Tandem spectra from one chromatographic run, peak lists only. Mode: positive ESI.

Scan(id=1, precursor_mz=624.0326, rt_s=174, msms=[(289.9432,1),(331.9514,2),(351.9586,2),(393.9702,3),(413.9762,2),(415.9718,2),(455.9863,2),(475.9919,3),(477.9884,4),(540.0054,12),(541.0078,2),(558.0167,4),(622.0294,100),(624.0321,2)])

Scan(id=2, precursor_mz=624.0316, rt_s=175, msms=[(269.9361,1),(289.9414,1),(331.9522,2),(351.9586,1),(393.9694,4),(413.9738,3),(415.9715,2),(455.9865,2),(475.9920,3),(477.9884,5),(540.0046,13),(541.0073,2),(558.0140,5),(622.0286,100),(624.0337,3)])

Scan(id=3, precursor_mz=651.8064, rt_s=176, msms=[(110.0701,100),(111.0721,15),(129.0997,14),(136.0766,12),(150.0613,9),(156.0779,12),(167.0908,14),(175.1182,10),(178.0588,12),(181.1077,24),(195.0862,17),(209.1003,29),(235.1171,17),(266.1234,9),(361.1948,9),(418.1840,11),(544.2639,9),(651.8083,15)])

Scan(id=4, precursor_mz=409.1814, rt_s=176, msms=[(110.0691,59),(120.0802,49),(129.0674,29),(129.1014,35),(130.0643,24),(130.0900,24),(136.0756,40),(152.0558,21),(153.0979,28),(154.0453,23),(156.0701,29),(159.1109,24),(175.1170,28),(201.1213,27),(226.1155,27),(251.0965,26),(342.2215,21),(409.1812,100)])

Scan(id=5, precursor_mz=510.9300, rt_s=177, msms=[(110.0698,46),(129.0649,27),(129.1015,82),(130.1020,25),(136.0744,100),(141.0661,23),(147.1127,26),(171.1128,45),(175.1165,33),(187.1447,26),(198.0851,36),(209.1012,26),(216.0968,27),(240.1013,33),(258.1395,24),(266.1224,33),(287.1340,23),(488.2812,32)])

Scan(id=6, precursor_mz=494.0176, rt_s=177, msms=[(110.0706,84),(120.0777,42),(126.0549,31),(129.1018,100),(130.0854,27),(147.1091,31),(157.0944,75),(169.0949,34),(176.1137,36),(197.1242,29),(199.1048,44),(215.1358,42),(216.1273,30),(250.1203,34),(266.1469,34),(268.1615,42),(365.2155,30),(414.2684,30)])

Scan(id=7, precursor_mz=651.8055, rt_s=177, msms=[(93.0431,10),(110.0700,100),(111.0693,10),(112.0483,15),(127.0887,11),(129.1001,18),(146.0596,16),(152.0552,15),(175.1162,15),(209.1035,11),(210.1025,12),(264.1395,10),(321.6591,10),(349.1558,11),(349.1862,11),(447.2089,11),(486.2104,12),(651.8060,12)])

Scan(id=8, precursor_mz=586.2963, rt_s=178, msms=[(110.0706,28),(116.0690,35),(120.0792,25),(127.0851,30),(129.1013,31),(130.0478,30),(136.0734,100),(141.0997,26),(155.0792,37),(167.0881,23),(175.1163,44),(187.0708,24),(187.1436,28),(193.0965,23),(221.0898,32),(257.2008,23),(469.2027,30),(549.2249,23)])

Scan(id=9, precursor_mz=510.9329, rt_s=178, msms=[(102.0543,23),(110.0695,100),(120.0782,26),(129.0650,33),(129.1003,88),(130.0863,25),(136.0759,64),(143.0797,27),(147.1129,22),(171.0750,24),(171.1112,28),(175.1160,38),(187.1422,39),(198.0840,32),(199.1064,22),(201.0860,23),(215.1362,36),(266.1255,35)])

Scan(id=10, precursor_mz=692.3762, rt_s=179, msms=[(110.0702,31),(129.1014,22),(141.1011,47),(146.0596,23),(169.0962,82),(195.0759,33),(213.0873,27),(240.1335,94),(241.0806,48),(259.0900,40),(311.1700,40),(337.1822,22),(342.1288,100),(360.1364,39),(361.1422,21),(413.1652,44),(479.2623,26),(583.3464,38)])

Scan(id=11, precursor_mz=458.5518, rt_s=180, msms=[(102.0539,20),(110.0710,28),(129.1013,21),(136.0748,81),(155.0802,17),(166.0606,22),(173.0903,19),(175.1179,47),(181.1070,42),(192.0748,42),(209.1008,100),(227.1037,17),(262.1300,19),(280.1395,18),(287.1350,20),(294.1164,22),(337.1605,18),(417.2441,26)])

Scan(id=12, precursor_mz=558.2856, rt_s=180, msms=[(120.0794,35),(129.1016,100),(136.0746,38),(140.0693,39),(155.0810,29),(157.0976,35),(183.1481,43),(185.0904,53),(195.0759,38),(202.1214,34),(203.1008,99),(213.0844,64),(231.0950,77),(240.1317,42),(258.1470,64),(313.1862,37),(341.1416,35),(424.2162,38)])

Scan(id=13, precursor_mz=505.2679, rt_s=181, msms=[(120.0806,29),(125.0689,39),(129.1007,100),(152.0539,30),(155.0813,45),(169.0978,31),(171.0765,37),(183.1498,51),(184.1090,35),(185.0912,36),(187.1434,33),(195.0739,45),(211.1495,35),(216.1310,34),(240.1342,34),(258.1410,39),(291.1335,46),(304.1289,39)])

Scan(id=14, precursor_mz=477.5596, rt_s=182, msms=[(102.0552,31),(110.0709,100),(120.0791,42),(129.1017,64),(136.0760,99),(155.0832,42),(156.0757,31),(158.0911,37),(159.0880,30),(173.1256,44),(175.1181,54),(201.0870,69),(215.1373,36),(225.1249,32),(233.1248,29),(248.1143,39),(266.1253,67),(417.2424,45)])

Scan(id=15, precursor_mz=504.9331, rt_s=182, msms=[(110.0724,80),(112.0843,34),(115.0521,35),(129.1017,100),(130.1048,34),(136.0742,69),(140.0804,35),(147.0748,37),(147.1122,55),(155.0795,49),(173.1270,57),(209.1003,44),(212.1011,37),(217.0806,57),(258.1444,34),(284.1204,38),(286.1366,40),(348.1703,39)])

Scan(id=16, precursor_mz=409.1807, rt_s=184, msms=[(129.1013,16),(130.0827,15),(136.0741,33),(141.1017,14),(146.0602,19),(171.1141,22),(173.0882,14),(175.1171,29),(183.1106,13),(183.1467,27),(187.1405,20),(195.0758,14),(215.1160,16),(232.1379,23),(251.1011,25),(345.2232,26),(407.1877,29),(409.1801,100)])

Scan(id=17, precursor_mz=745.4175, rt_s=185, msms=[(110.0684,11),(129.0999,4),(146.0589,6),(155.0764,7),(156.0754,7),(167.0947,6),(225.1208,5),(243.1342,4),(248.1214,5),(253.1652,9),(382.2061,4),(399.2341,4),(429.2002,4),(433.2193,5),(617.3576,8),(618.3552,4),(743.2893,4),(745.4178,100)])

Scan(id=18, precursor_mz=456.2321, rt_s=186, msms=[(110.0704,39),(129.0658,13),(129.0999,21),(136.0740,26),(141.0639,14),(152.0524,14),(156.0747,100),(157.0648,14),(158.0900,16),(159.0744,53),(187.0721,21),(187.1060,13),(199.0687,13),(216.0963,35),(226.1172,14),(227.1123,38),(244.1639,17),(287.1322,32)])

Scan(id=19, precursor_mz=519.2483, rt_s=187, msms=[(110.0692,33),(120.0802,17),(129.0651,17),(129.1019,38),(136.0739,100),(175.1161,57),(202.0859,20),(220.0985,20),(247.1065,89),(258.1070,22),(265.1149,43),(269.1231,17),(275.1022,67),(304.1616,22),(329.1486,18),(332.1203,29),(417.2440,17),(488.2778,34)])

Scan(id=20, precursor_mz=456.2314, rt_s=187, msms=[(110.0710,36),(120.0798,15),(129.0637,13),(129.1017,13),(136.0759,17),(141.0636,18),(156.0756,100),(158.0907,22),(159.0743,84),(171.1104,13),(181.1072,15),(186.0841,21),(187.0696,46),(209.1023,18),(216.0964,68),(227.1122,67),(228.1155,17),(287.1349,32)])

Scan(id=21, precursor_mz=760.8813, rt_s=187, msms=[(141.1004,17),(169.0952,46),(213.0864,24),(240.1321,71),(241.0810,18),(259.0889,20),(311.1677,18),(324.1163,22),(342.1262,100),(360.1399,45),(408.2246,21),(413.1655,44),(414.1692,22),(431.1747,21),(444.2414,23),(541.2988,26),(612.3327,40),(683.3656,17)])

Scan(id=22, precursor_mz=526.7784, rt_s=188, msms=[(102.0538,20),(110.0707,21),(129.1007,100),(136.0389,20),(153.0647,21),(171.0744,37),(171.1104,29),(173.0896,22),(185.0893,22),(185.1270,24),(187.1415,64),(188.1036,45),(197.1268,36),(205.0956,21),(216.0966,30),(225.1201,25),(230.1482,33),(240.1318,33)])

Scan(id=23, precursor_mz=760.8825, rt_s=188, msms=[(169.0948,20),(195.0745,21),(213.0855,37),(240.1317,53),(241.0822,27),(258.1427,19),(259.0938,20),(337.1860,27),(342.1262,100),(360.1386,26),(413.1617,54),(431.1750,23),(436.2252,20),(444.2399,40),(479.2539,19),(545.7999,19),(612.3308,23),(647.3403,22)])

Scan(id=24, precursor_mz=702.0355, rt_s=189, msms=[(110.0721,39),(129.1009,69),(143.0810,42),(155.0818,38),(187.1419,52),(188.1016,99),(198.0871,87),(216.0966,100),(226.1190,29),(241.0813,33),(270.1424,26),(293.1559,26),(311.1682,49),(327.2015,34),(329.1768,29),(456.2415,28),(543.2925,27),(557.2888,25)])

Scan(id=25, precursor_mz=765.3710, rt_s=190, msms=[(110.0701,100),(175.1163,47),(181.1076,26),(209.1015,64),(266.1218,22),(294.1177,14),(337.1607,21),(337.1957,58),(338.1974,14),(365.1931,41),(408.2321,22),(436.2270,45),(488.2810,17),(493.2492,14),(622.2911,18),(651.8043,29),(652.3064,21),(765.3716,90)])

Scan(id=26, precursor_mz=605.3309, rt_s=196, msms=[(110.0694,85),(120.0788,26),(127.0833,31),(129.1006,86),(145.0632,27),(155.1147,40),(156.0755,100),(175.0884,29),(183.1470,46),(186.0847,28),(201.0867,30),(201.1214,35),(203.0871,28),(209.1000,32),(227.1111,63),(258.1063,56),(375.1707,35),(605.3307,38)])

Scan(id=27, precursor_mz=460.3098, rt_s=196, msms=[(110.0718,47),(115.0863,21),(120.0796,48),(129.1012,61),(136.0741,100),(152.0524,17),(156.0770,21),(158.0899,18),(173.0911,20),(175.1162,18),(177.1099,18),(183.1124,52),(201.1202,32),(213.0881,25),(226.1538,25),(240.1306,18),(283.1387,42),(375.1931,20)])

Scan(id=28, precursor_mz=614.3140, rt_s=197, msms=[(101.0716,52),(110.0687,48),(129.1006,76),(131.1158,91),(136.0770,51),(156.0740,48),(171.1132,52),(173.0900,42),(189.0840,40),(197.1218,40),(208.0949,42),(225.1249,56),(227.1071,42),(242.1459,100),(284.1259,45),(329.1787,52),(556.3475,90),(557.3463,39)])

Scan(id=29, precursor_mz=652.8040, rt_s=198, msms=[(102.0545,21),(110.0711,27),(129.1019,100),(136.0612,32),(152.0578,30),(187.1395,27),(213.0851,50),(226.1161,55),(240.1318,23),(244.1271,22),(276.1543,24),(332.1240,26),(337.1491,21),(387.1625,24),(518.2717,22),(544.2004,30),(585.2606,22),(652.8040,46)])

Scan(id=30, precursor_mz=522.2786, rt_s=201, msms=[(110.0699,15),(120.0804,57),(129.1014,59),(130.0858,17),(136.0741,100),(141.1013,17),(155.0820,20),(169.1308,21),(181.0970,18),(195.1113,20),(200.1010,24),(201.1225,23),(240.1340,32),(242.1471,16),(257.1568,24),(258.1447,41),(292.1263,19),(438.2296,18)])

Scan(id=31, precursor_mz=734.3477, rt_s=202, msms=[(110.0713,15),(133.0609,9),(143.0789,9),(199.0724,15),(227.0655,60),(245.0762,44),(246.0845,10),(248.1591,10),(274.1027,14),(288.1184,28),(316.1126,100),(317.1136,17),(349.2081,19),(387.1478,65),(388.1523,16),(462.2924,10),(486.2153,9),(502.1788,9)])

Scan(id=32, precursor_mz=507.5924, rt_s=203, msms=[(102.0534,100),(110.0701,42),(120.0791,74),(129.1006,77),(130.0490,42),(132.0807,44),(136.0750,60),(152.0561,61),(155.0795,79),(159.0762,95),(173.0900,91),(173.1258,48),(175.1190,98),(183.1485,43),(187.0712,47),(201.0868,97),(227.0664,49),(256.0918,51)])

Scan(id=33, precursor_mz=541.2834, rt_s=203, msms=[(110.0704,100),(126.0531,22),(129.1011,53),(136.0742,26),(143.1167,63),(155.0796,28),(156.0754,98),(171.1111,46),(185.0916,27),(187.0693,39),(213.0870,22),(216.0954,40),(226.1533,39),(227.1111,67),(258.1074,22),(286.1382,51),(287.1347,40),(329.1805,34)])

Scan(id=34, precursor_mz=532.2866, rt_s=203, msms=[(102.0540,53),(104.0516,45),(110.0694,48),(129.1020,91),(136.0734,81),(152.0555,58),(155.0809,100),(169.0934,68),(175.1173,60),(181.0968,49),(186.0888,62),(195.1103,75),(199.1065,58),(201.1233,42),(215.1369,49),(283.1431,48),(530.3298,73),(532.2877,85)])

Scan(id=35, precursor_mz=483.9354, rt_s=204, msms=[(110.0704,17),(120.0806,4),(129.0646,4),(129.1010,12),(156.0759,20),(171.1479,22),(186.0860,10),(199.1434,7),(209.1034,7),(228.1331,10),(257.1236,7),(266.1597,8),(299.1675,6),(319.1383,5),(322.1860,4),(337.1951,4),(481.2601,100),(482.2632,47)])

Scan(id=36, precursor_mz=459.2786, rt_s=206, msms=[(102.0534,29),(104.0524,26),(110.0704,29),(120.0789,47),(129.1016,100),(130.0820,23),(133.0867,55),(136.0737,67),(169.0973,33),(177.1099,38),(183.1123,48),(189.0830,35),(214.0298,83),(240.1327,26),(244.1636,31),(251.1486,29),(257.1487,29),(298.1364,31)])

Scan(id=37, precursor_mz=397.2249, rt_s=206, msms=[(120.0797,100),(125.1068,14),(129.1017,45),(130.0856,27),(147.1115,62),(171.1110,30),(173.1284,22),(175.1070,12),(181.0956,40),(185.0911,17),(199.1063,22),(201.1226,19),(207.1117,58),(230.1498,22),(248.1587,89),(282.1429,25),(349.2046,44),(359.1924,15)])

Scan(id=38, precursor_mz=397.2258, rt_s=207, msms=[(120.0795,100),(121.0826,14),(129.1015,43),(130.0849,41),(144.0783,13),(147.1116,45),(171.1114,33),(173.1265,24),(175.1069,12),(181.0960,29),(183.1105,11),(185.0901,12),(199.1071,20),(207.1121,44),(230.1478,29),(248.1597,61),(282.1420,20),(349.2066,27)])

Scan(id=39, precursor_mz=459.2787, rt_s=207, msms=[(120.0808,25),(129.1016,41),(133.0841,98),(136.0745,39),(146.1158,44),(154.0485,22),(155.0803,16),(169.0934,21),(173.0884,21),(177.1110,24),(183.1107,28),(187.1068,17),(211.1475,18),(214.0300,100),(216.0971,18),(226.1549,19),(228.1111,18),(244.1632,26)])

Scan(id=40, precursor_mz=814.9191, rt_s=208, msms=[(129.1012,37),(171.0744,43),(213.0865,40),(226.1535,72),(246.1786,38),(284.1225,51),(286.1385,70),(343.1255,33),(355.1603,88),(383.1906,31),(456.2057,55),(471.3248,73),(474.2193,34),(578.3116,45),(578.8156,45),(628.8306,45),(773.4333,65),(814.9181,100)])

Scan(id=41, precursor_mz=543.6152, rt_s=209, msms=[(127.0489,31),(129.1014,53),(145.0593,15),(147.1117,17),(173.0546,17),(183.1116,16),(185.0905,32),(201.1220,26),(213.0860,88),(226.1540,100),(227.1565,15),(246.1791,22),(284.1228,68),(286.1368,14),(325.2229,18),(355.1965,14),(383.1920,18),(471.3284,34)])

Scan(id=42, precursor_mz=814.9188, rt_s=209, msms=[(129.1000,42),(171.0762,47),(213.0862,53),(226.1533,91),(246.1787,43),(258.1410,48),(284.1218,65),(286.1387,100),(326.0966,48),(355.1587,63),(373.1696,44),(383.1898,47),(456.2080,62),(471.3267,95),(578.3130,81),(578.8150,49),(773.4318,49),(814.9216,83)])

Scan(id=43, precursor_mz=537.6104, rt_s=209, msms=[(104.0525,30),(110.0695,59),(113.0697,39),(120.0799,100),(129.1005,93),(130.0835,36),(136.0751,49),(152.0567,60),(156.0756,29),(167.0802,39),(169.1003,42),(186.0806,37),(187.1457,28),(201.1250,38),(213.1519,29),(226.1149,38),(284.1204,37),(415.2051,32)])

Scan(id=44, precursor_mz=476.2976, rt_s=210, msms=[(110.0680,27),(112.0834,16),(120.0784,19),(129.0992,46),(133.0826,100),(136.0722,66),(167.1141,17),(170.0564,22),(173.0892,19),(175.1144,29),(177.1072,63),(183.1461,17),(201.1168,24),(214.0287,79),(226.1480,17),(229.1178,20),(239.1428,18),(256.0731,20)])

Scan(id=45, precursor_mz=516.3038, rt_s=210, msms=[(110.0678,10),(112.0835,10),(115.0851,11),(129.0978,14),(136.0715,7),(158.0870,7),(175.1147,18),(201.1187,14),(203.0991,10),(215.1324,19),(253.1607,12),(257.1553,30),(271.1753,11),(370.2379,9),(399.2284,12),(417.2377,91),(418.2442,18),(516.3041,100)])

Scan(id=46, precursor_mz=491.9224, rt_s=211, msms=[(102.0537,15),(129.0993,61),(147.1092,35),(157.0576,13),(171.0732,16),(186.1180,18),(187.1027,16),(189.0817,19),(226.1492,14),(244.1603,100),(266.1075,11),(272.0823,20),(283.1356,15),(290.0926,19),(301.1461,14),(317.0616,19),(396.2159,23),(414.2254,21)])

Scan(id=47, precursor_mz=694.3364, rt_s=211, msms=[(129.0999,25),(143.1152,11),(187.0676,14),(189.0829,13),(215.0959,13),(217.0776,15),(227.0605,68),(245.0713,46),(258.1027,20),(258.1407,18),(276.1516,16),(286.0966,19),(288.1122,31),(316.1058,100),(317.1139,13),(387.1433,45),(520.1760,11),(559.2950,11)])

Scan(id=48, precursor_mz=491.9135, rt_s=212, msms=[(129.0974,80),(147.1063,49),(157.0538,14),(186.1160,21),(187.1000,18),(189.0797,19),(199.0633,18),(217.0723,15),(226.1476,16),(244.1559,100),(272.0755,19),(283.1306,30),(290.0866,25),(301.1402,18),(317.0551,15),(370.1591,17),(396.2094,18),(414.2198,24)])

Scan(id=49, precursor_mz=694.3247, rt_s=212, msms=[(110.0666,21),(129.0972,66),(159.0677,25),(171.0732,24),(187.0642,23),(199.0990,23),(201.1137,26),(215.1310,24),(217.0734,26),(226.1122,22),(227.0565,54),(245.0684,55),(258.0985,22),(288.1074,51),(316.1023,100),(317.1043,26),(387.1370,63),(692.3351,26)])

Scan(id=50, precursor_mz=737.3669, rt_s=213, msms=[(110.0665,24),(129.0974,98),(186.1154,31),(226.1470,34),(231.0875,21),(244.1555,100),(283.1282,30),(285.0131,23),(301.1404,39),(357.2388,21),(396.2076,26),(400.2025,23),(414.2189,53),(415.2207,33),(513.2897,36),(605.2071,21),(661.3159,22),(737.3688,52)])

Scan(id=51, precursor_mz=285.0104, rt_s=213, msms=[(92.0458,19),(93.0492,1),(108.0402,100),(109.0429,7),(130.0110,17),(132.0089,5),(156.0051,88),(157.0082,6),(158.0004,3),(184.0665,2),(191.9557,1),(285.0110,1)])

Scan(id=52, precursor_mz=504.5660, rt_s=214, msms=[(102.0509,34),(114.0511,19),(129.0970,100),(130.0831,14),(136.0695,24),(147.1063,26),(171.0689,38),(199.0620,23),(215.1295,16),(217.0723,16),(219.0705,24),(230.1396,43),(233.0833,20),(245.0670,20),(250.1077,19),(261.0797,17),(310.1656,17),(424.2023,15)])

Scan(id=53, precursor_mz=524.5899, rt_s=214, msms=[(110.0666,36),(112.0815,23),(120.0756,24),(129.0967,93),(130.1014,19),(136.0679,28),(141.0595,21),(141.0959,19),(159.0674,17),(185.0851,32),(201.1154,100),(209.0852,17),(213.0792,66),(226.1109,23),(226.1458,35),(229.1100,18),(240.1234,20),(284.1104,50)])

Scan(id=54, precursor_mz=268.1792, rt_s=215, msms=[(103.0501,36),(105.0651,38),(116.1017,17),(121.0587,86),(131.0794,23),(133.0590,100),(134.0601,21),(135.0747,22),(141.0645,19),(148.0678,34),(159.0736,62),(160.0753,18),(163.0786,27),(165.0804,24),(176.0971,19),(177.0842,19),(191.0972,39),(268.1777,78)])

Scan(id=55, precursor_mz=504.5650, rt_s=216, msms=[(102.0487,14),(127.0445,30),(129.0960,100),(130.0802,15),(133.0546,16),(136.0690,18),(145.0546,15),(147.1053,14),(181.0524,15),(197.1202,15),(215.1284,25),(227.0566,16),(243.1231,13),(244.0805,23),(244.1189,14),(245.0658,15),(258.1334,20),(276.1407,14)])

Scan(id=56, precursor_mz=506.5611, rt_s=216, msms=[(102.0505,25),(114.0513,25),(127.0441,45),(129.0961,100),(130.0804,25),(133.0544,20),(136.0681,24),(145.0562,25),(147.1055,25),(173.0484,24),(197.1180,28),(215.1289,24),(227.0585,18),(243.1230,37),(244.0832,38),(245.0647,22),(258.1337,25),(391.1621,19)])

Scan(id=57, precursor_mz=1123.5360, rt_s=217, msms=[(129.0961,100),(209.0877,8),(226.1074,30),(244.1163,34),(258.1290,7),(295.1233,6),(337.1330,13),(355.1469,16),(373.1556,10),(387.1639,7),(404.1952,10),(533.2329,9),(585.2229,11),(594.7767,6),(876.3820,6),(1101.5239,6),(1102.1987,7),(1123.5347,32)])

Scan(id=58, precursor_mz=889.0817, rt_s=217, msms=[(129.0962,11),(159.0692,6),(187.0615,6),(217.0697,7),(227.0544,29),(245.0650,20),(247.1194,5),(258.0945,9),(286.0921,5),(288.1061,19),(298.0897,5),(316.0994,100),(317.1032,16),(318.1003,5),(387.1334,59),(388.1356,13),(486.1956,8),(889.0822,8)])

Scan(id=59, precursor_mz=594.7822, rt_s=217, msms=[(102.0484,18),(104.0479,16),(110.0666,26),(120.0737,16),(129.0958,100),(130.0439,14),(157.0886,21),(169.0879,26),(169.1278,12),(181.0851,14),(186.0871,13),(187.0930,15),(203.1101,20),(213.0765,17),(216.1229,13),(226.1049,18),(240.1201,17),(287.0038,14)])

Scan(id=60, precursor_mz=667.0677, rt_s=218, msms=[(129.0964,69),(143.1111,43),(144.0593,19),(159.0690,30),(187.0628,30),(189.0792,37),(199.0618,27),(215.0933,19),(217.0723,40),(227.0562,100),(240.1246,18),(245.0662,63),(258.0980,32),(286.0908,27),(288.1075,38),(316.1002,82),(387.1354,37),(622.0067,20)])

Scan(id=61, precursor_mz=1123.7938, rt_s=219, msms=[(129.0966,100),(204.0742,14),(211.1340,9),(213.0750,16),(226.1098,37),(240.1284,9),(244.1191,26),(245.1224,9),(276.1435,13),(313.1755,13),(355.1481,10),(373.1537,13),(533.2321,22),(544.1870,11),(594.8048,11),(716.2591,11),(1031.8047,10),(1123.7985,21)])

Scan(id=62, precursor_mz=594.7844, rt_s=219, msms=[(110.0686,30),(116.0669,23),(129.0958,100),(141.0961,44),(158.0909,23),(159.0863,33),(175.1124,55),(185.0826,32),(186.1118,28),(200.0950,26),(200.1283,23),(203.1107,62),(215.1308,25),(226.1097,29),(279.1329,28),(454.2045,25),(479.7222,50),(564.2861,41)])

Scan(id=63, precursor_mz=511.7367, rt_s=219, msms=[(102.0503,10),(110.0668,23),(115.0815,10),(129.0967,17),(132.0752,13),(136.0696,33),(157.1268,11),(159.0848,100),(160.0875,13),(170.0523,11),(175.1114,42),(209.0947,14),(266.1132,10),(269.1128,14),(287.1239,11),(304.1488,27),(417.2286,29),(488.2635,30)])

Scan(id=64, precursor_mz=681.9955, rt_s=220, msms=[(110.0685,22),(115.0834,9),(129.0993,20),(130.0619,10),(132.0770,11),(136.0715,13),(159.0880,100),(160.0907,11),(170.0553,11),(175.1144,21),(186.1187,15),(187.0822,11),(209.0982,14),(258.1118,9),(266.1191,14),(488.2726,14),(617.3174,9),(681.9940,9)])

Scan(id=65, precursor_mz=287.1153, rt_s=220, msms=[(92.0471,9),(108.0419,46),(109.0451,8),(130.0120,9),(156.0086,56),(157.0110,14),(180.0773,23),(198.0333,100),(199.0402,79),(200.0408,12),(201.0389,7),(212.0480,38),(213.0550,38),(216.0428,47),(239.0709,40),(240.0785,9),(256.0739,13),(287.1142,27)])

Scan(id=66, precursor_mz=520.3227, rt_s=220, msms=[(102.0523,19),(110.0683,33),(120.0776,31),(129.0989,59),(132.0761,23),(133.0831,100),(152.0539,21),(159.0848,23),(173.1265,22),(175.0958,20),(175.1170,19),(177.1087,53),(201.1199,20),(213.0834,24),(216.1357,19),(221.1329,19),(312.1779,20),(503.2990,34)])

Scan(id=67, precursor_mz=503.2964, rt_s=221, msms=[(110.0679,34),(112.0820,43),(120.0762,62),(129.0979,100),(130.0832,34),(133.0835,52),(141.0992,30),(147.1065,27),(159.0871,55),(177.1052,33),(188.0655,40),(188.1013,34),(201.1207,57),(212.1395,33),(226.1122,33),(244.1599,29),(333.1829,36),(423.2258,28)])

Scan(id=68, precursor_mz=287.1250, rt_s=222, msms=[(92.0501,15),(108.0457,99),(111.0740,9),(130.0180,23),(156.0130,100),(157.0146,9),(180.0826,19),(198.0392,85),(199.0471,95),(200.0467,9),(212.0566,28),(213.0616,41),(215.0429,8),(216.0495,29),(226.0740,18),(239.0789,21),(256.0822,13),(287.1236,20)])

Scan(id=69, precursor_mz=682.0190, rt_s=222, msms=[(110.0719,40),(115.0880,26),(129.1042,84),(136.0759,23),(152.0604,26),(155.0827,25),(159.0942,100),(160.0949,24),(169.0973,29),(175.1222,25),(183.1501,23),(185.1670,29),(209.1045,51),(227.1075,26),(239.1202,24),(244.1329,35),(475.7722,24),(622.0370,27)])

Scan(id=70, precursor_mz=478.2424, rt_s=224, msms=[(110.0706,44),(120.0811,53),(129.1029,100),(130.0907,22),(136.0760,40),(158.0966,25),(171.1145,22),(173.0887,39),(185.0916,30),(187.1083,54),(200.1419,35),(201.1271,49),(213.0897,37),(226.1617,33),(240.1424,23),(243.1153,24),(284.1400,29),(329.1746,24)])

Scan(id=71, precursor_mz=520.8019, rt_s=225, msms=[(110.0682,14),(127.0855,100),(129.1003,18),(147.1123,12),(155.0800,61),(169.1321,60),(197.1284,33),(215.1350,13),(217.0809,36),(248.1579,37),(252.1294,14),(284.1588,30),(316.1502,12),(330.1652,33),(395.1897,18),(413.2010,46),(474.3304,13),(498.2925,15)])

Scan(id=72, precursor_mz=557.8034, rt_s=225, msms=[(110.0717,27),(116.0713,20),(120.0800,34),(129.1022,100),(136.0749,31),(152.0552,23),(153.0977,30),(159.0920,34),(166.0586,29),(173.1236,21),(199.1040,24),(201.1211,37),(213.0345,32),(227.0998,22),(243.1347,21),(244.1266,24),(245.1983,20),(263.1346,24)])

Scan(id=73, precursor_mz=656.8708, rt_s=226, msms=[(110.0710,85),(120.0793,48),(129.1018,100),(152.0553,32),(171.1091,34),(171.1489,92),(173.0919,35),(183.0765,72),(185.0895,43),(198.0857,48),(199.1445,43),(201.0859,58),(201.1205,45),(208.1153,33),(228.1312,45),(244.1270,44),(266.1589,37),(341.1800,42)])

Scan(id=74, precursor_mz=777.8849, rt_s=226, msms=[(129.1009,13),(133.0597,30),(143.1166,18),(159.0754,11),(187.0699,16),(189.0853,12),(215.1008,11),(217.0798,14),(227.0649,82),(228.0687,9),(244.0913,17),(245.0756,36),(258.1069,15),(286.1025,13),(288.1181,24),(316.1127,100),(317.1162,11),(387.1501,32)])

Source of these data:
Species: Homo sapiens
Mass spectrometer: maXis
This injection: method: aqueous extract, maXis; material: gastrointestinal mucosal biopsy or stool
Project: Human dataset
Accession: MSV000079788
